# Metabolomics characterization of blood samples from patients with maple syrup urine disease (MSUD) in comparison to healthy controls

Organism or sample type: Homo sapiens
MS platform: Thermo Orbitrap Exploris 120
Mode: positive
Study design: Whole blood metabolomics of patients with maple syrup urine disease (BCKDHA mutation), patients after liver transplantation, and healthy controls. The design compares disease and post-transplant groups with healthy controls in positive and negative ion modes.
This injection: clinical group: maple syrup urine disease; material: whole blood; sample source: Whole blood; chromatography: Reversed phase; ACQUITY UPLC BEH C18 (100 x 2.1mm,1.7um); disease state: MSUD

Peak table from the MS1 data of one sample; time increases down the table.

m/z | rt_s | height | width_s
327.0541 | 64 | 2.8e5 | 1
958.1617 | 64 | 2.1e5 | 6
667.0787 | 64 | 2.0e5 | 3
276.0687 | 64 | 2.0e5 | 3
879.1191 | 64 | 1.9e5 | 7
264.1448 | 64 | 1.5e5 | 6
88.0758 | 64 | 1.3e5 | 12
506.0401 | 64 | 1.3e5 | 4
145.9544 | 64 | 1.1e5 | 14
587.0372 | 65 | 3.6e5 | 5
108.5178 | 65 | 2.6e5 | 6
303.0313 | 65 | 2.1e5 | 3
167.0128 | 65 | 1.5e5 | 16
440.0629 | 65 | 1.5e5 | 4
316.0774 | 65 | 1.5e5 | 17
307.5649 | 65 | 1.1e5 | 5
219.1339 | 65 | 9.0e4 | 2
702.0478 | 65 | 9.0e4 | 4
333.5390 | 65 | 3.8e5 | 4
158.0029 | 65 | 2.3e5 | 26
91.0276 | 65 | 2.1e5 | 12
364.1172 | 65 | 2.0e5 | 8
670.0784 | 65 | 1.2e5 | 5
343.2114 | 65 | 3.7e5 | 63
448.2905 | 65 | 3.2e5 | 15
182.0763 | 65 | 2.4e5 | 4
711.1272 | 65 | 1.8e5 | 6
467.0203 | 65 | 1.4e5 | 5
959.1649 | 65 | 1.2e5 | 4
336.5421 | 65 | 1.1e5 | 3
115.9643 | 65 | 1.1e5 | 2
77.0208 | 65 | 1.1e5 | 2
102.0552 | 65 | 9.7e4 | 5
94.0452 | 65 | 9.6e4 | 4
361.0029 | 65 | 8.8e4 | 2
307.0730 | 66 | 1.1e6 | 5
248.1493 | 66 | 7.6e5 | 3
307.5977 | 66 | 3.1e5 | 4
480.5857 | 66 | 1.6e5 | 4
245.0590 | 66 | 1.5e5 | 4
